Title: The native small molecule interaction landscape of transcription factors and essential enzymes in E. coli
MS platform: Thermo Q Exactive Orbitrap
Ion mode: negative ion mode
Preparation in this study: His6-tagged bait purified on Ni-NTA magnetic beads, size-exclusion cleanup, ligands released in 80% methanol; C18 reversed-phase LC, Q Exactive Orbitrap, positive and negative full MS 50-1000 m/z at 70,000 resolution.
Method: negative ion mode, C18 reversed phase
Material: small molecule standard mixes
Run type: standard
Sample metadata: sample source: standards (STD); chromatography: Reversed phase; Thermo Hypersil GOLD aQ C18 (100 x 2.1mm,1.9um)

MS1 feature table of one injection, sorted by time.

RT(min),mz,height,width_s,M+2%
0.58,162.982,3.6e5,14,-
0.58,364.893,2.8e5,13,-
0.58,312.912,2.3e5,29,-
0.58,170.870,2.0e5,31,-
0.58,192.992,1.5e5,14,-
0.58,196.943,1.4e5,16,-
0.58,172.867,1.4e5,31,-
0.58,392.887,1.3e5,12,-
0.58,221.988,1.3e5,16,-
0.58,318.929,9.5e4,9,-
0.58,175.982,9.1e4,19,-
0.58,554.828,9.0e4,12,-
0.58,356.892,7.6e4,33,-
0.58,264.963,7.1e4,27,-
0.59,252.945,1.3e6,22,14
0.59,414.875,4.4e5,28,24
0.59,368.914,2.8e5,14,-
0.59,510.823,1.6e5,15,-
0.59,442.870,1.6e5,27,-
0.59,266.961,1.1e5,22,-
0.59,482.828,9.6e4,20,-
0.59,440.843,8.7e4,29,-
0.59,640.780,8.5e4,13,-
0.59,584.778,8.3e4,27,-
0.59,196.955,8.2e4,20,-
0.59,426.892,7.7e4,27,-
0.59,376.909,7.4e4,15,-
0.61,210.949,7.9e5,26,-
0.61,182.954,6.3e5,29,-
0.61,340.919,4.8e5,18,19
0.61,266.907,3.6e5,29,-
0.61,284.917,3.6e5,30,-
0.61,380.865,3.5e5,25,-
0.61,210.961,2.3e5,24,-
0.61,454.821,2.2e5,31,-
0.61,236.968,1.7e5,26,-
0.61,224.950,1.6e5,21,-
0.61,398.897,1.2e5,27,-
0.61,164.998,9.5e4,25,-
0.61,414.888,9.3e4,16,-
0.61,352.870,9.2e4,20,-
0.61,268.940,8.5e4,29,-
0.61,268.903,7.4e4,31,-
0.61,428.881,6.8e4,23,-
0.63,228.960,2.0e6,28,2
0.63,256.955,6.7e5,27,-
0.63,194.989,6.3e5,24,-
0.63,176.978,3.5e5,19,-
0.63,238.996,2.4e5,26,-
0.63,200.964,1.3e5,31,-
0.63,400.885,1.3e5,25,-
0.63,242.975,1.3e5,27,-
0.63,412.837,1.3e5,28,-
0.63,225.965,7.3e4,29,-
0.63,250.907,6.8e4,24,-
0.63,324.942,6.7e4,12,-
0.64,193.992,1.5e5,23,-
0.64,238.000,1.1e5,26,-
0.64,270.929,1.1e5,27,-
0.64,254.956,8.3e4,25,-
0.66,238.956,3.0e5,24,-
0.66,242.933,1.0e5,27,-
0.66,266.952,1.0e5,25,-
0.66,154.959,8.1e4,28,-
0.68,242.943,3.1e5,7,-
0.68,502.860,2.9e5,6,-
0.68,372.901,2.4e5,7,-
0.68,432.881,1.6e5,7,-
0.68,422.885,1.3e5,21,-
0.68,506.835,1.2e5,9,-
0.68,486.882,1.1e5,7,-
0.68,482.863,1.1e5,9,-
0.68,632.817,1.1e5,18,-
0.68,320.933,1.0e5,7,-
0.68,352.905,9.7e4,9,-
0.68,562.838,8.9e4,7,-
0.68,334.939,8.1e4,6,-
0.68,518.833,7.6e4,14,-
0.68,440.890,7.2e4,5,-
0.70,229.959,8.7e4,30,-
0.78,268.918,6.9e4,28,-
0.87,300.889,7.6e4,28,-
0.89,306.937,6.9e5,33,-
0.89,272.967,4.2e5,30,-
0.89,324.863,3.2e5,39,-
0.89,226.961,2.9e5,29,-
0.89,240.910,2.5e5,36,-
0.89,278.942,2.3e5,38,-
0.89,344.884,2.0e5,30,-
0.89,370.868,1.9e5,36,-
0.89,230.956,1.8e5,32,-
0.89,180.955,1.6e5,30,-
0.89,244.972,1.5e5,29,-
0.89,286.913,1.2e5,31,-
0.89,271.970,1.0e5,29,-
0.89,211.001,8.0e4,26,-
0.89,316.889,7.4e4,30,-
0.91,474.841,6.6e4,32,-
0.92,260.932,2.9e5,34,-
0.92,214.926,1.0e5,34,-
0.98,212.915,1.1e5,36,-
1.01,164.835,2.4e5,45,-
1.05,162.838,7.1e5,48,-
1.05,160.841,6.8e5,47,-
1.29,197.807,1.9e5,45,-
1.29,195.810,1.4e5,54,-
1.29,199.804,9.1e4,47,-
1.33,221.842,7.0e4,60,-
1.38,219.845,1.0e5,60,-
1.72,275.008,1.6e6,7,2
1.72,375.061,3.5e5,4,-
1.72,259.031,1.8e5,7,17
1.72,404.966,1.8e5,8,-
1.72,264.980,1.8e5,7,30
1.72,214.987,9.6e4,7,-
1.72,324.991,8.2e4,7,-
1.72,309.013,7.2e4,7,19
1.72,505.019,6.7e4,4,-
2.12,229.003,5.6e5,7,-
2.12,358.961,1.7e5,7,-
2.38,236.096,1.1e5,11,-
2.46,408.873,7.4e4,90,-
2.55,199.097,7.6e4,18,-
2.62,250.987,7.5e4,11,-
2.62,271.119,7.1e4,8,-
2.64,201.113,1.9e5,7,-
2.70,215.092,1.1e5,17,-
2.70,326.902,7.2e4,90,-
2.83,183.102,1.0e5,11,-
2.84,182.988,9.0e4,42,-
2.86,276.919,2.3e5,86,-
2.86,224.938,1.5e5,125,-
2.94,171.102,5.7e5,9,-
2.94,285.080,1.3e5,72,-
2.97,243.018,1.4e6,5,1
2.97,372.976,3.2e5,7,-
2.97,281.062,2.4e5,5,-
2.97,311.081,2.4e5,5,-
2.97,227.041,1.3e5,5,-
2.97,232.989,1.3e5,5,-
2.97,273.134,1.1e5,13,-
2.97,215.023,1.0e5,5,-
2.97,344.981,9.8e4,7,-
2.97,165.985,9.2e4,26,-
2.97,229.039,7.6e4,5,-
3.05,213.055,1.5e5,10,-
3.06,313.148,8.9e4,10,-
3.08,166.993,8.6e6,28,-
3.08,334.995,4.0e6,23,-
3.08,212.999,1.2e6,30,-
3.10,325.148,6.9e4,10,-
3.12,296.951,1.2e5,28,-
3.12,280.974,9.0e4,28,-
3.12,434.872,7.4e4,70,-
3.14,304.914,7.1e5,117,-
3.14,294.885,9.4e4,71,-
3.14,258.906,8.0e4,171,-
3.15,299.096,1.9e5,70,-
3.15,354.896,1.7e5,73,-
3.15,338.919,1.3e5,124,-
3.15,438.849,1.1e5,71,-
3.23,241.073,9.1e4,6,-
3.24,152.034,9.2e4,4,-
3.26,327.164,4.2e5,10,-
3.26,257.139,1.4e5,13,-
3.28,374.992,2.9e5,7,-
3.28,235.005,1.2e5,7,-
3.28,173.117,7.8e4,8,-
3.28,346.997,6.7e4,7,-
3.30,245.034,1.5e6,7,1
3.30,283.077,2.4e5,7,-
3.30,315.113,2.0e5,6,-
3.30,229.056,1.4e5,7,48
3.30,217.039,1.3e5,7,-
3.30,187.097,1.2e5,9,-
3.30,183.063,6.8e4,7,-
3.32,347.081,2.7e5,7,-
3.32,183.102,1.2e5,7,-
3.32,339.163,7.3e4,11,-
3.34,277.003,1.5e6,8,1
3.34,379.050,1.8e5,5,-
3.34,215.032,1.7e5,8,-
3.34,266.974,1.6e5,8,34
3.34,261.025,1.5e5,8,53
3.34,249.008,1.1e5,7,-
3.34,315.046,7.7e4,7,-
3.34,344.990,7.4e4,8,-
3.34,378.966,6.8e4,8,-
3.36,185.117,1.3e6,5,-
3.36,406.961,2.4e5,8,-
3.36,315.076,1.1e5,5,-
3.37,214.144,1.0e5,7,-
3.37,332.166,7.4e4,11,-
3.39,243.123,1.0e5,8,-
3.43,291.124,9.2e4,13,-
3.45,341.179,4.2e5,10,10
3.47,221.081,4.1e5,12,-
3.48,229.050,1.2e5,9,-
3.56,241.144,1.4e5,10,-
3.56,295.137,1.2e5,14,-
3.56,173.117,8.2e4,8,-
3.60,369.980,2.1e6,13,4
3.60,311.975,1.9e5,14,-
3.60,282.948,1.6e5,14,-
3.61,313.111,1.8e5,80,-
3.61,187.133,1.2e5,9,-
3.61,218.986,8.2e4,13,-
3.61,373.072,6.6e4,64,-
3.63,293.139,2.8e5,9,-
3.63,355.195,1.3e5,10,-
3.65,596.965,3.8e6,7,2
3.67,228.160,3.3e5,6,-
3.67,201.112,2.3e5,9,-
3.69,376.878,7.8e4,26,-
3.70,307.097,6.8e4,11,-
3.72,269.045,2.0e5,11,-
3.76,265.148,6.8e5,12,4
3.76,215.051,3.2e5,8,-
3.76,255.160,7.4e4,24,-
3.78,309.153,1.0e5,14,-
3.82,297.153,2.1e6,12,6
3.82,259.050,1.7e6,8,-
3.82,343.144,2.8e5,3,-
3.82,197.079,2.2e5,7,-
3.82,389.008,2.0e5,8,-
3.82,249.021,1.7e5,8,-
3.82,217.144,1.6e5,4,-
3.82,243.072,1.6e5,8,54
3.82,231.055,1.0e5,7,-
3.82,327.037,9.5e4,8,-
3.83,271.050,2.6e6,5,-
3.83,355.144,6.9e5,4,-
3.83,367.143,6.8e5,4,-
3.83,209.079,4.1e5,5,-
3.83,261.021,2.9e5,5,-
3.83,255.072,2.8e5,5,60
3.83,401.008,2.5e5,6,-
3.83,309.093,1.9e5,4,-
3.83,339.037,1.5e5,6,-
3.83,243.055,1.5e5,5,-
3.83,435.131,1.2e5,4,-
3.83,423.131,1.1e5,4,-
3.83,227.128,1.0e5,52,-
3.83,485.101,9.8e4,4,-
3.83,339.166,9.7e4,4,-
3.83,497.101,9.5e4,4,-
3.83,263.018,9.3e4,5,-
3.83,293.173,9.3e4,4,-
3.83,305.055,8.7e4,5,-
3.83,321.174,8.0e4,11,-
3.83,345.115,7.6e4,4,-
3.83,199.050,7.6e4,5,-
3.85,199.133,1.5e5,25,-
3.87,213.149,1.3e6,6,-
3.87,213.091,2.7e5,8,-
3.87,215.128,1.1e5,11,-
3.87,253.144,7.6e4,6,-
3.89,305.082,8.8e5,6,-
3.89,165.836,1.3e5,249,-
3.89,163.839,1.3e5,253,-
3.91,242.176,2.7e6,5,-
3.91,225.149,2.4e5,6,-
3.91,213.055,2.2e5,8,-
3.91,326.128,1.1e5,5,-
3.92,323.168,1.1e5,15,-
3.92,279.163,1.0e5,13,-
3.94,159.065,1.1e5,41,-
3.96,311.169,4.4e6,14,5
3.96,299.186,2.9e5,9,-
3.96,441.126,8.9e4,12,-
3.96,379.156,8.1e4,13,-
3.98,278.914,1.3e5,16,-
3.98,276.919,1.2e5,16,-
3.98,313.145,7.4e4,5,-
4.00,253.083,3.1e5,8,-
4.00,221.081,1.1e5,6,-
4.03,234.981,7.3e5,5,-
4.03,227.165,3.3e5,8,-
4.03,354.896,1.3e5,16,-
4.03,376.878,6.7e4,15,-
4.05,223.028,7.3e5,6,-
4.05,239.059,3.1e5,4,-
4.05,329.176,1.4e5,5,-
4.05,224.027,1.1e5,4,-
4.05,271.191,9.3e4,23,-
4.05,225.025,8.4e4,4,-
4.05,281.176,7.6e4,15,-
4.05,337.184,7.1e4,15,-
4.07,201.149,9.1e6,5,-
4.07,331.107,7.2e5,5,-
4.07,269.137,3.9e5,5,-
4.07,285.102,2.3e5,5,-
4.07,399.094,1.4e5,5,-
4.07,321.078,1.3e5,5,-
4.07,259.108,1.2e5,5,-
4.07,269.125,1.1e5,5,-
4.07,461.065,8.1e4,4,-
4.08,269.176,1.4e5,20,-
4.08,287.186,9.5e4,9,-
4.08,455.142,9.1e4,12,-
4.10,325.184,5.3e6,13,5
4.10,207.138,7.2e5,6,-
4.10,295.097,3.0e5,5,-
4.10,211.133,1.9e5,15,-
4.10,313.202,1.1e5,9,-
4.10,393.171,1.0e5,13,-
4.12,311.974,9.6e5,5,-
4.12,283.097,3.3e5,5,-
4.12,402.006,2.4e5,5,-
4.12,215.164,2.2e5,7,-
4.12,367.118,9.1e4,18,-
4.12,341.143,8.6e4,76,-
4.12,429.215,8.5e4,5,-
4.12,155.107,7.1e4,10,-
4.14,273.065,2.9e6,7,-
4.14,371.175,7.6e5,5,-
4.14,211.094,5.9e5,7,34
4.14,321.113,4.5e5,11,-
4.14,239.128,4.0e5,5,-
4.14,263.036,3.9e5,8,31
4.14,257.088,3.8e5,7,54
4.14,195.138,2.9e5,5,-
4.14,277.180,2.5e5,5,-
4.14,295.191,2.3e5,6,-
4.14,341.052,2.3e5,7,-
4.14,439.162,1.7e5,6,-
4.14,309.205,1.4e5,5,-
4.14,245.070,1.3e5,7,-
4.14,307.070,1.1e5,7,23
4.14,355.197,1.0e5,5,-
4.14,311.108,9.9e4,6,-
4.14,501.132,9.5e4,6,-
4.14,201.065,8.9e4,7,-
4.14,469.282,8.5e4,5,-
4.15,403.023,2.8e5,8,-
4.15,521.242,1.5e5,4,-
4.15,204.942,1.2e5,135,-
4.15,323.187,8.8e4,12,-
4.15,175.075,8.4e4,7,-
4.15,387.045,7.4e4,7,-
4.15,174.951,6.9e4,9,-
4.17,293.176,1.0e7,5,2
4.17,221.154,4.5e6,5,1
4.17,236.105,3.8e6,5,1
4.17,220.146,1.0e6,5,-
4.17,361.163,6.8e5,5,-
4.17,192.114,5.2e5,5,-
4.17,423.133,4.0e5,6,-
4.17,283.191,4.0e5,7,-
4.17,160.934,3.9e5,125,-
4.17,351.134,2.4e5,4,35
4.17,218.094,1.5e5,4,-
4.17,177.091,1.5e5,8,-
4.17,159.938,9.5e4,110,-
4.17,491.121,9.5e4,4,-
4.17,393.100,9.3e4,4,-
4.17,377.127,8.0e4,5,-
4.17,413.104,7.4e4,5,-
4.19,309.170,2.4e5,9,-
4.20,360.160,7.1e5,5,-
4.22,322.116,9.8e4,10,-
4.22,287.222,7.9e4,11,-
4.24,291.124,7.2e4,11,-
4.27,339.199,2.7e6,22,5
4.29,263.129,2.6e5,5,-
4.29,194.081,1.4e5,4,-
4.29,297.207,1.1e5,11,-
4.29,293.139,8.8e4,9,-
4.31,270.207,1.4e5,5,-
4.31,229.180,1.2e5,17,-
4.31,354.896,1.2e5,13,-
4.31,325.201,6.7e4,12,-
4.35,169.122,4.6e5,6,-
4.35,307.077,3.6e5,6,-
4.35,253.180,1.1e5,11,-
4.36,373.184,5.1e6,5,4
4.36,653.301,1.3e5,12,-
4.38,157.122,2.9e7,10,-
4.38,287.081,3.5e6,9,12
4.38,225.110,9.3e5,9,-
4.38,399.206,9.2e5,4,-
4.38,271.103,5.0e5,9,-
4.38,277.052,4.7e5,10,-
4.38,337.236,3.3e5,4,-
4.38,218.030,2.6e5,115,-
4.38,397.107,2.4e5,6,-
4.38,273.102,2.4e5,9,-
4.38,467.193,2.4e5,9,-
4.38,215.081,1.9e5,9,-
4.38,529.163,1.5e5,4,-
4.38,383.228,1.5e5,4,43
4.38,511.330,1.4e5,3,-
4.38,321.086,1.2e5,9,-
4.38,261.041,1.2e5,108,-
4.38,276.022,1.1e5,10,-
4.38,325.124,1.0e5,11,-
4.38,319.097,9.5e4,7,-
4.38,249.149,7.7e4,6,-
4.38,267.023,7.0e4,9,-
4.38,579.318,6.8e4,7,-
